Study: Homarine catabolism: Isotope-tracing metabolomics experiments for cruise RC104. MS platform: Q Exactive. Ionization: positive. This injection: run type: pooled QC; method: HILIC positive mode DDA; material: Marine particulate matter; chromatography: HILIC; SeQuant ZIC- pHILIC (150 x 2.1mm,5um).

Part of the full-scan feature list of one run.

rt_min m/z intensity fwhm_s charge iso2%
23.69 123.015 1.3e4 45 - -
23.69 180.997 9.0e3 21 - -
23.72 186.961 1.7e4 70 - -
23.72 257.153 1.4e4 100 - -
23.72 273.939 9.9e3 15 - -
23.72 115.060 8.5e3 10 - -
23.72 195.088 7.8e3 11 - -
23.74 165.064 4.1e4 18 - -
23.74 273.126 2.7e4 114 - -
23.74 142.048 2.5e4 72 - -
23.74 201.021 1.6e4 28 - -
23.74 137.050 1.3e4 43 - -
23.74 228.232 9.1e3 15 - -
23.74 143.154 8.2e3 19 - -
23.76 236.074 3.3e4 66 - -
23.76 159.030 2.6e4 7 - -
23.76 174.993 1.3e4 60 - -
23.76 226.053 1.1e4 15 - -
23.76 214.147 9.9e3 27 - -
23.76 100.041 9.5e3 10 - -
23.76 468.905 8.7e3 19 - -
23.79 143.055 3.4e4 104 - -
23.79 161.050 1.8e4 47 - -
23.79 361.919 1.2e4 57 - -
23.79 157.031 1.0e4 21 - -
23.79 153.033 9.5e3 6 - -
23.79 119.995 9.3e3 26 - -
23.79 285.974 9.3e3 6 - -
23.81 345.941 3.1e4 14 - -
23.81 208.967 1.2e4 50 - -
23.81 503.911 1.2e4 21 - -
23.81 161.059 1.0e4 16 - -
23.81 184.037 9.8e3 15 - -
23.81 375.116 9.2e3 11 - -
23.81 290.998 8.5e3 7 - -
23.81 167.061 7.7e3 8 - -
23.83 83.038 5.0e4 14 - -
23.83 190.956 4.6e4 72 - -
23.83 216.005 2.2e4 66 - -
23.83 217.107 1.5e4 72 - -
23.83 166.073 1.1e4 25 - -
23.83 160.062 8.7e3 40 - -
23.83 254.999 8.7e3 21 - -
23.83 336.122 7.8e3 11 - -
23.86 157.979 4.7e4 20 - -
23.86 238.035 1.1e4 85 - -
23.86 286.985 1.1e4 16 - -
23.86 245.010 9.2e3 8 - -
23.86 117.005 8.6e3 20 - -
23.88 73.532 4.4e4 18 - -
23.88 284.197 3.1e4 203 - -
23.88 134.963 1.4e4 63 - -
23.88 305.961 1.3e4 43 - -
23.88 186.185 1.2e4 8 - -
23.88 225.984 1.1e4 34 - -
23.88 218.003 1.0e4 31 - -
23.88 115.059 9.9e3 18 - -
23.88 101.038 9.3e3 25 - -
23.88 303.929 8.8e3 19 - -
23.88 139.098 8.6e3 12 - -
23.88 225.207 8.5e3 9 - -
23.88 158.154 7.9e3 8 - -
23.90 436.342 1.5e4 23 - -
23.90 92.043 1.2e4 19 - -
23.90 202.005 1.1e4 17 - -
23.90 68.050 8.3e3 15 - -
23.90 115.050 8.0e3 18 - -
23.92 99.041 4.8e4 82 - -
23.92 140.067 4.3e4 81 - -
23.92 114.955 3.2e4 67 - -
23.92 289.984 2.1e4 39 - -
23.92 157.134 1.5e4 46 - -
23.92 178.014 1.0e4 29 - -
23.92 136.062 9.6e3 17 - -
23.92 98.989 9.5e3 50 - -
23.92 148.112 9.0e3 35 - -
23.92 473.901 8.1e3 19 - -
23.94 159.015 4.7e4 65 - -
23.94 214.902 2.0e4 24 - -
23.94 177.026 1.9e4 19 - -
23.94 141.005 1.9e4 85 - -
23.94 191.957 1.5e4 15 - -
23.94 126.020 1.1e4 16 - -
23.94 228.105 9.5e3 38 - -
23.97 222.057 2.5e4 88 - -
23.97 96.045 1.5e4 68 - -
23.97 117.051 1.5e4 37 - -
23.97 175.990 1.3e4 26 - -
23.97 279.159 1.1e4 24 - -
23.97 152.128 1.0e4 21 - -
23.97 107.086 1.0e4 45 - -
23.97 62.049 8.9e3 17 - -
23.97 291.982 7.6e3 17 - -
23.99 74.976 1.2e4 39 - -
23.99 346.950 9.1e3 15 - -
23.99 89.060 9.0e3 21 - -
23.99 241.022 8.7e3 21 - -
23.99 243.016 8.3e3 39 - -
24.01 101.028 4.3e4 75 - -
24.01 134.999 2.9e4 45 - -
24.01 99.971 2.8e4 71 - -
24.01 331.011 1.9e4 77 - -
24.01 175.054 1.7e4 36 - -
24.01 165.051 1.5e4 70 - -
24.01 123.055 1.4e4 34 - -
24.01 97.040 1.1e4 32 - -
24.01 136.996 1.1e4 20 - -
24.01 198.012 1.1e4 18 - -
24.01 119.995 9.4e3 14 - -
24.01 100.041 8.7e3 13 - -
24.01 195.088 8.4e3 12 - -
24.03 206.934 1.8e4 61 - -
24.03 178.023 1.6e4 33 - -
24.03 102.013 1.5e4 25 - -
24.03 112.100 1.4e4 50 - -
24.03 192.954 1.4e4 15 - -
24.03 148.943 1.1e4 31 - -
24.03 217.097 7.6e3 12 - -
24.05 176.025 5.2e4 58 - -
24.05 210.058 3.8e4 25 - -
24.05 236.074 3.3e4 16 - -
24.05 307.956 1.7e4 11 - -
24.05 200.034 1.6e4 18 - -
24.05 95.061 1.2e4 11 - -
24.05 248.050 1.1e4 21 - -
24.07 165.064 3.7e4 14 - -
24.07 198.009 3.2e4 20 - -
24.07 311.966 1.8e4 23 - -
24.07 125.047 1.3e4 13 - -
24.07 237.954 1.2e4 8 - -
24.07 287.951 1.1e4 26 - -
24.07 152.036 8.9e3 20 - -
24.10 150.976 1.8e4 30 - -
24.10 237.001 1.4e4 9 - -
24.10 214.971 1.3e4 17 - -
24.10 77.009 1.3e4 25 - -
24.10 225.207 1.2e4 10 - -
24.10 390.939 1.0e4 17 - -
24.10 91.055 9.4e3 30 - -
24.10 199.008 9.1e3 13 - -
24.12 223.986 4.6e4 25 - -
24.12 104.908 3.6e4 49 - -
24.12 77.039 3.5e4 35 - -
24.12 134.012 2.4e4 27 - -
24.12 327.944 1.3e4 12 - -
24.12 303.959 1.2e4 14 - -
24.12 136.045 1.2e4 9 - -
24.12 138.066 1.1e4 17 - -
24.12 66.035 8.9e3 12 - -
24.14 319.114 1.2e4 21 - -
24.14 183.081 1.2e4 45 - -
24.14 101.022 9.3e3 5 - -
24.16 267.976 4.2e4 22 - -
24.16 239.964 3.0e4 22 - -
24.16 302.925 2.9e4 10 - -
24.16 236.953 2.6e4 14 - -
24.16 83.018 2.0e4 73 - -
24.16 328.904 1.5e4 12 - -
24.16 167.013 1.4e4 88 - -
24.16 109.101 1.2e4 19 - -
24.16 303.925 1.2e4 8 - -
24.16 200.005 1.0e4 8 - -
24.16 345.916 9.4e3 10 - -
24.18 178.963 3.2e4 25 - -
24.18 214.902 2.0e4 7 - -
24.18 180.997 1.4e4 13 - -
24.18 225.984 1.3e4 16 - -
24.18 304.937 1.2e4 23 - -
24.18 170.925 8.9e3 13 - -
24.18 582.828 7.8e3 6 - -
24.20 261.946 2.7e4 26 - -
24.20 368.896 2.1e4 11 - -
24.20 289.958 2.0e4 21 - -
24.20 232.116 1.9e4 34 - -
24.20 88.024 1.4e4 39 - -
24.20 333.948 1.3e4 11 - -
24.20 224.950 1.3e4 13 - -
24.20 264.909 1.3e4 10 - -
24.20 123.015 1.1e4 20 - -
24.20 223.021 9.6e3 19 - -
24.22 219.989 5.0e4 24 - -
24.22 179.997 3.6e4 37 - -
24.22 172.958 2.0e4 36 - -
24.22 128.019 1.3e4 48 - -
24.22 90.111 9.4e3 7 - -
24.25 194.940 1.8e4 14 - -
24.25 222.917 1.4e4 7 - -
24.25 266.942 1.4e4 9 - -
24.25 74.033 1.3e4 15 - -
24.25 180.960 1.2e4 10 - -
24.25 268.977 1.0e4 11 - -
24.27 77.039 3.3e4 8 - -
24.27 71.069 1.2e4 35 - -
24.27 305.935 8.3e3 7 - -
24.29 222.952 4.4e4 23 1 -
24.29 261.143 4.0e4 36 - -
24.29 123.010 3.5e4 23 - -
24.29 114.968 2.2e4 15 - -
24.29 112.076 1.6e4 35 - -
24.29 88.089 1.2e4 14 - -
24.31 125.071 3.4e4 24 - -
24.31 196.973 2.6e4 19 - -
24.31 221.987 2.1e4 19 - -
24.31 262.909 1.3e4 14 - -
24.33 131.118 2.8e4 53 - -
24.33 246.932 2.6e4 23 - -
24.33 141.996 2.6e4 14 - -
24.33 220.990 1.8e4 15 - -
24.33 245.968 1.2e4 22 - -
24.33 97.040 1.2e4 9 - -
24.35 218.955 4.3e4 21 - -
24.35 288.924 4.1e4 24 - -
24.35 179.010 4.0e4 27 - -
24.35 115.087 3.1e4 17 - -
24.35 180.989 2.4e4 13 - -
24.35 144.077 2.0e4 27 - -
24.35 103.551 2.0e4 22 - -
24.35 100.087 1.6e4 22 - -
24.35 436.845 1.4e4 14 - -
24.37 458.827 3.1e4 17 - -
24.37 391.865 1.9e4 9 - -
24.37 139.098 1.9e4 14 - -
24.37 236.897 1.7e4 19 - -
24.37 289.925 1.4e4 13 - -
24.37 100.988 1.4e4 14 - -
24.39 92.035 2.8e4 7 - -
24.39 165.064 1.8e4 8 - -
24.39 142.005 1.8e4 15 - -
24.39 654.777 1.7e4 6 - -
24.41 300.904 3.6e4 10 - -
24.41 165.030 3.5e4 22 - -
24.41 316.044 1.8e4 11 - -
24.41 181.043 1.7e4 8 - -
24.43 548.813 3.2e4 18 - -
24.43 110.072 3.1e4 24 - -
24.43 234.077 2.8e4 14 - -
24.43 126.066 2.6e4 9 - -
24.43 477.833 1.7e4 12 - -
24.45 144.138 4.0e4 17 - -
24.45 285.928 3.9e4 24 - -
24.45 142.004 3.1e4 45 - -
24.45 163.996 2.8e4 14 - -
24.45 142.014 2.7e4 6 - -
24.45 61.042 2.3e4 12 - -
24.45 166.922 2.3e4 10 - -
24.45 138.969 1.5e4 23 - -
24.45 62.991 1.4e4 8 - -
24.46 112.087 3.7e4 17 - -
24.46 286.924 3.4e4 21 - -
24.46 93.022 2.7e4 67 - -
24.46 213.281 2.4e4 45 - -
24.46 136.022 2.3e4 24 - -
24.46 206.943 2.3e4 12 - -
24.46 189.975 1.9e4 6 - -
24.48 138.983 4.4e4 15 - -
24.48 294.912 4.0e4 18 - -
24.48 392.855 3.7e4 20 - -
24.48 205.935 3.3e4 20 - -
24.48 109.076 2.3e4 20 - -
24.48 137.082 2.1e4 18 - -
24.48 156.077 2.1e4 12 - -
24.48 128.931 2.0e4 4 - -
24.49 84.045 2.1e4 22 - -
24.49 100.051 2.0e4 27 - -
24.49 101.035 1.8e4 40 - -
24.51 228.941 3.9e4 17 - -
24.51 376.878 3.6e4 27 - -
24.51 170.027 3.0e4 20 - -
24.51 155.994 2.4e4 9 - -
24.51 254.920 2.2e4 10 - -
24.51 316.044 2.0e4 7 - -
24.52 112.062 3.5e4 13 - -
24.52 102.055 2.5e4 31 - -
24.52 63.112 1.8e4 8 - -
24.54 180.964 5.2e4 31 - -
24.54 604.848 4.6e4 14 - -
24.54 214.902 2.5e4 19 - -
24.54 235.852 1.9e4 7 - -
24.56 335.914 4.4e4 12 - -
24.56 75.064 3.7e4 17 - -
24.56 391.865 3.5e4 9 - -
24.56 184.920 3.4e4 16 - -
24.56 111.056 2.8e4 12 - -
24.56 206.914 2.8e4 20 - -
24.56 454.842 2.6e4 13 - -
24.56 62.853 2.4e4 10 - -
24.57 86.080 3.6e4 33 - -
24.57 164.033 3.4e4 23 - -
24.57 333.901 3.0e4 16 - -
24.57 756.834 2.9e4 9 - -
24.57 80.948 2.8e4 18 - -
24.57 233.989 2.7e4 8 - -
24.59 134.118 4.4e4 104 - -
24.59 84.964 3.2e4 8 - -
24.59 227.940 3.2e4 8 - -
24.59 186.912 2.6e4 16 - -
24.61 246.911 4.2e4 28 - -
24.61 93.022 3.6e4 11 - -
24.61 528.848 3.5e4 5 - -
24.61 548.813 3.0e4 5 - -
24.61 250.050 2.8e4 8 - -
24.61 162.999 2.7e4 21 - -
24.61 269.942 2.6e4 10 - -
24.62 210.058 4.6e4 19 - -
24.62 113.071 4.6e4 40 - -
24.62 644.337 4.0e4 8 - -
24.64 458.865 5.0e4 14 - -
24.64 128.849 3.6e4 12 - -
24.65 466.849 4.3e4 12 - -
24.65 89.071 3.8e4 10 - -
24.65 79.018 3.5e4 16 - -
24.65 482.842 3.4e4 19 - -
24.65 571.811 3.3e4 8 - -
24.65 123.642 3.0e4 8 - -
24.68 312.883 5.1e4 13 - -
24.68 425.852 4.9e4 16 - -
24.68 129.057 4.5e4 17 - -
24.68 677.814 3.4e4 6 - -
24.70 455.864 4.1e4 11 - -
24.70 326.884 3.9e4 4 - -
24.70 713.821 3.4e4 5 - -
24.70 420.880 3.0e4 14 - -
24.71 90.055 4.8e4 19 - -
24.71 128.082 4.1e4 6 - -
24.71 671.829 4.0e4 10 - -
24.71 115.087 3.9e4 9 - -
24.71 652.758 3.6e4 6 - -
24.71 586.786 3.0e4 6 - -
24.73 91.042 4.3e4 24 - -
24.73 660.839 3.7e4 6 - -
24.74 444.873 4.6e4 7 - -
24.74 349.880 3.7e4 11 - -
24.76 81.521 5.1e4 11 - -
24.76 710.813 4.3e4 15 - -
24.78 160.023 3.7e4 6 - -
24.78 128.921 3.4e4 3 - -
24.80 895.784 5.1e4 13 - -
24.80 128.976 4.8e4 15 - -
24.81 742.742 4.5e4 10 - -
24.81 140.971 4.3e4 7 - -
24.83 114.066 3.8e4 10 - -
24.84 113.071 5.2e4 9 - -
24.84 564.829 5.2e4 22 - -
24.84 640.829 5.0e4 9 - -
24.84 524.811 4.5e4 22 - -
24.84 168.379 4.2e4 6 - -
24.87 292.876 5.0e4 18 - -
24.87 235.851 4.6e4 15 - -
24.87 198.185 3.5e4 6 - -
24.91 433.882 5.1e4 6 - -
24.93 98.991 3.4e4 4 - -
